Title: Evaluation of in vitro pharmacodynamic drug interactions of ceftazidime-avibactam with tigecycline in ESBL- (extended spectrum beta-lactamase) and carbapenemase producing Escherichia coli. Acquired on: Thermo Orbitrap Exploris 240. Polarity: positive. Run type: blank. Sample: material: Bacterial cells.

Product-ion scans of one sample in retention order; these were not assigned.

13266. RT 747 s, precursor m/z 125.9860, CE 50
strong (>30%): 43.2531 86.4528

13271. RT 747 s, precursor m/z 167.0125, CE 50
strong (>30%): 121.0845 139.1227 122.8492

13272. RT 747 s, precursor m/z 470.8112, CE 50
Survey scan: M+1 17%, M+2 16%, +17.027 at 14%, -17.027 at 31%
strong (>30%): 228.4314 228.4022 356.6446 122.9316 71.4966

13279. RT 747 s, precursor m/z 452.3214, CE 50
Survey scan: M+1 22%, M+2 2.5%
strong (>30%): 228.4173
medium (5-30%): 89.0599 373.1833 62.8495 129.3901 77.1440 89.8661 142.5034 55.4304 60.1945

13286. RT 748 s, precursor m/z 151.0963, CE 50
strong (>30%): 75.8801 109.9737 131.1594 120.9112

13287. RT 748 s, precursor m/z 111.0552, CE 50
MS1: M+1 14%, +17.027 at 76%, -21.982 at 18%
strong (>30%): 111.0550 70.0651

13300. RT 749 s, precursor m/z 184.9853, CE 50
strong (>30%): 98.6907 56.0479 95.0015 177.8334

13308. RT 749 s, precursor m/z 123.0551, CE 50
strong (>30%): 123.0554 71.0998
medium (5-30%): 65.1608 54.3806

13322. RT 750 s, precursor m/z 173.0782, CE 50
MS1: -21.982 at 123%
strong (>30%): 56.0494 97.0090 85.9435 46.9201

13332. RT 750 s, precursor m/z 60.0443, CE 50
strong (>30%): 60.0443 43.0178

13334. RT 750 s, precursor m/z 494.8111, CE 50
strong (>30%): 228.4172
medium (5-30%): 232.3837 57.5070 121.7749 451.3257

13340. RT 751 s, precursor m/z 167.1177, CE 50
strong (>30%): 121.0841 167.1178
medium (5-30%): 101.1945 48.3216 54.8431 91.8395 80.8693

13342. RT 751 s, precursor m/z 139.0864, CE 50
strong (>30%): 70.0651 139.0870 50.0473

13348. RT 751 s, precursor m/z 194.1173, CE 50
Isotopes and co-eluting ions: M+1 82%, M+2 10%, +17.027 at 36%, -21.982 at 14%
strong (>30%): 135.0443 194.1181
medium (5-30%): 58.0652 94.9638 191.1438

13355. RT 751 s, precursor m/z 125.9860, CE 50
strong (>30%): 84.9597 89.5516 94.6114 112.8846 73.9549 49.8382

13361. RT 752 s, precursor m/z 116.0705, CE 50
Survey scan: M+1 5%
strong (>30%): 70.0650
medium (5-30%): 116.0705

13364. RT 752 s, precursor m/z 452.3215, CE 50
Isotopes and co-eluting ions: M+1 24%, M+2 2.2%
strong (>30%): 89.0598 398.2917 155.0693 383.0376

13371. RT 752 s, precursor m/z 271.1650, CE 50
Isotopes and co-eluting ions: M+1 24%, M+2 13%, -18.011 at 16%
strong (>30%): 88.9052 55.9435 70.0649 101.9807

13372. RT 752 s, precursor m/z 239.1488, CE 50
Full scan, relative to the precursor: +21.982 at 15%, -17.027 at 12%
strong (>30%): 228.4258
medium (5-30%): 95.2420 58.6023 54.5910 68.6663

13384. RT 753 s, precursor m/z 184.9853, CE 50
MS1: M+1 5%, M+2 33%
strong (>30%): 131.3285 66.5728 41.9804 111.6891

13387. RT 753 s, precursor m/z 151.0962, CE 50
strong (>30%): 130.3669 76.4385 77.6709 40.6519 68.5898

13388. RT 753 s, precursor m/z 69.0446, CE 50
strong (>30%): 69.0446
medium (5-30%): 53.6956 54.2818 54.9365

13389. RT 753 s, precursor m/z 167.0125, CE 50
strong (>30%): 121.0839 84.9598
medium (5-30%): 90.0041

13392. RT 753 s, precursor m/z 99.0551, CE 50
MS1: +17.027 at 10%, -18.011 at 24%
strong (>30%): 99.0552 71.0600 81.8693

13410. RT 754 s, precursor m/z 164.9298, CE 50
strong (>30%): 68.3351 75.4035 116.9896

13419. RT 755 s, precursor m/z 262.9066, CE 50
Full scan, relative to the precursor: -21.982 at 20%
strong (>30%): 164.9299 70.0649
medium (5-30%): 131.1741 218.7633

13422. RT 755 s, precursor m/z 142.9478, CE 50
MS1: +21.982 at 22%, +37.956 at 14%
strong (>30%): 74.1369 83.0848 68.9145 44.6026 123.6083 124.2027

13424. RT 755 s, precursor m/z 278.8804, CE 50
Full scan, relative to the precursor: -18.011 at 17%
strong (>30%): 228.4031 228.4347 198.9090 94.5854
medium (5-30%): 80.3479 82.8492 80.6188 139.3878 103.3512 118.2926

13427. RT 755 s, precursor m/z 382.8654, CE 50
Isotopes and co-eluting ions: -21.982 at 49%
strong (>30%): 164.9303 228.4128 228.4367 306.8017
medium (5-30%): 109.2063 88.4183

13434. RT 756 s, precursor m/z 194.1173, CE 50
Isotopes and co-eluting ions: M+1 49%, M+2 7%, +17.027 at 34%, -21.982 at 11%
strong (>30%): 135.0438 194.1180 107.0494
medium (5-30%): 58.0651 157.0280

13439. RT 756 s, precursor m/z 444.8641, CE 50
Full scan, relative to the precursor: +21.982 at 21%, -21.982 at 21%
strong (>30%): 228.4045 228.4356 254.2552
medium (5-30%): 86.4729 69.6520 138.6573 224.4833 108.2634

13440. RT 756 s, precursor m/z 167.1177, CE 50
strong (>30%): 121.0845 139.1225 167.1187 54.0565

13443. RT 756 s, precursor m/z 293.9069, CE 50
strong (>30%): 228.4173
medium (5-30%): 270.8926 52.6632 55.9430 126.3979

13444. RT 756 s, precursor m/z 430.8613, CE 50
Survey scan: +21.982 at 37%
strong (>30%): 136.9312 228.4216 175.5674 372.4628 58.1777 293.5310 111.4332 239.3054 51.1927 313.2769 54.2503
medium (5-30%): 51.4105 211.7323 52.1534

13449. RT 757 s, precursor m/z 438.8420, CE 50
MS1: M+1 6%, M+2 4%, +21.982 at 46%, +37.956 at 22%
strong (>30%): 228.4051 228.4362
medium (5-30%): 201.8602 137.2960 191.6039 97.3459 51.9920 76.6713 128.2305 330.2932

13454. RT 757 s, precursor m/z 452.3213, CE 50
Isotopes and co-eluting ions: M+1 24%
strong (>30%): 228.4114 224.1686 119.7783 114.3779
medium (5-30%): 70.3524

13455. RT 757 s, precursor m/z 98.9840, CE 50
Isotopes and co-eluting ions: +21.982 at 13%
strong (>30%): 98.9841
medium (5-30%): 48.6277 75.3100 92.1455 59.0540
weak (<5%): 58.4132

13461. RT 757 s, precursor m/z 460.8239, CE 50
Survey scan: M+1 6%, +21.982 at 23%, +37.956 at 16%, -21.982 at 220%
strong (>30%): 457.4720 342.3115 320.7266 137.0593

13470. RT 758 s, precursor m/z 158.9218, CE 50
strong (>30%): 94.5363 42.7573

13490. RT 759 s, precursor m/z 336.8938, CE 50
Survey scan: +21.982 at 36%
strong (>30%): 228.4177
medium (5-30%): 176.9616 200.9354 68.3380 96.2589 94.9449 118.2236

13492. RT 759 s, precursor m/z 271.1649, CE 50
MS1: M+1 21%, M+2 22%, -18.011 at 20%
strong (>30%): 228.4174
medium (5-30%): 70.0651 134.8151 86.1821 55.2866 63.7062 69.3316

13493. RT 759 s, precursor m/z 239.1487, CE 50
strong (>30%): 91.1170 94.8930 150.1972 164.0860

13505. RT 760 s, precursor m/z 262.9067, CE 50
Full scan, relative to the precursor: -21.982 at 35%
strong (>30%): 228.4120 164.9301 70.0651
medium (5-30%): 186.5635 133.2926 72.7834 51.6523 56.2649 87.3501 74.3582 124.9854

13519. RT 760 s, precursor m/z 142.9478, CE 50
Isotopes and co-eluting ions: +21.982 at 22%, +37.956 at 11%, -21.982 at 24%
strong (>30%): 65.9127 63.2359 135.8463 103.2334 62.7265

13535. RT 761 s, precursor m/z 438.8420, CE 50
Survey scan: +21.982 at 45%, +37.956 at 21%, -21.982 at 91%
strong (>30%): 228.4176
medium (5-30%): 59.3605 225.5456 133.6205 163.5729 75.7839

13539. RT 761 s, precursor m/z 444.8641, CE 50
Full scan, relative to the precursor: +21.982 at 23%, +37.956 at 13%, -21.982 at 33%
strong (>30%): 228.4210 248.9114
medium (5-30%): 76.9184 412.0421

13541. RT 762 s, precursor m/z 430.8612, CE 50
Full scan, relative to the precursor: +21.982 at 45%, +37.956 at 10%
strong (>30%): 228.4034 228.4357
medium (5-30%): 136.9312 252.9181 77.5469 55.8287

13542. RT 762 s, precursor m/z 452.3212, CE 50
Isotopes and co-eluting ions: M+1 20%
strong (>30%): 228.4035 228.4361
medium (5-30%): 89.0595 142.9457 70.8571

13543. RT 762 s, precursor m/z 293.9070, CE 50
strong (>30%): 228.4287 228.3985
medium (5-30%): 91.8674 270.8916 253.0791

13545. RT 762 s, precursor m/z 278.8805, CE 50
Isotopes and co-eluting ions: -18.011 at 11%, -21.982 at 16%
strong (>30%): 228.4035 228.4346
medium (5-30%): 98.9847 120.0816 73.0585 77.4653 158.3329

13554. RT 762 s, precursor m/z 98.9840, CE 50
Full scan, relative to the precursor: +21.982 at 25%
strong (>30%): 98.9840
medium (5-30%): 81.0442

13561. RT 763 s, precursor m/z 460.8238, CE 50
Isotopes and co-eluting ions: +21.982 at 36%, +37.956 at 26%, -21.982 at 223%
strong (>30%): 228.4087 228.4401 109.6728
medium (5-30%): 95.8230 158.7985 198.0598 59.5317

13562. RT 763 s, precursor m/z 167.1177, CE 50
strong (>30%): 121.0845
medium (5-30%): 139.1234 104.4473 79.2233 40.2640 150.4389 65.8486 111.1751 42.5440

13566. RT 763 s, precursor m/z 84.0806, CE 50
strong (>30%): 84.0807
medium (5-30%): 56.0495

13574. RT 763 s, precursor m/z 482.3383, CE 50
strong (>30%): 228.4236
medium (5-30%): 87.1369 58.8700 104.0358 115.7645 69.3668 82.9695 81.6564 90.1416 71.9911

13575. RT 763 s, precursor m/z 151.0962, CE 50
strong (>30%): 47.6295 95.8521 46.5805 60.2035 82.8878 44.6530 40.4904 46.8618 44.4348

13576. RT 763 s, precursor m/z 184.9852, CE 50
strong (>30%): 93.8678 131.8568 62.7291 183.3495 44.7585 61.0341

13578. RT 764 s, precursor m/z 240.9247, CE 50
strong (>30%): 228.4085 195.1496 60.8029
medium (5-30%): 58.6100 146.7259 144.7117 50.0735

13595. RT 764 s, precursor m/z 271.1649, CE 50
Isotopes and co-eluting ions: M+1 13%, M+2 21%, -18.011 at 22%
strong (>30%): 228.4186 65.9210 175.6807 106.5562 78.2895
medium (5-30%): 59.6716

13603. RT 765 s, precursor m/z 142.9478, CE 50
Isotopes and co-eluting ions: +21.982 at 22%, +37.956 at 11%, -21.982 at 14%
strong (>30%): 51.5560 41.2735 52.2957 84.3506 46.1521 48.2557 85.8783

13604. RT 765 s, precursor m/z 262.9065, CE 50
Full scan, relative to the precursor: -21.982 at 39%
strong (>30%): 164.9299 70.0651 212.9946
medium (5-30%): 105.8854

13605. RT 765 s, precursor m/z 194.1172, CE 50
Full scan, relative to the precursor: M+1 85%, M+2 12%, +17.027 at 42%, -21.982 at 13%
strong (>30%): 135.0443 58.0651 194.1179 107.0495

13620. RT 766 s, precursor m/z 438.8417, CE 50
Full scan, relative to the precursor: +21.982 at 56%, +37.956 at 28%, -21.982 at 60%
strong (>30%): 127.9095 340.8657 403.3837 136.0536
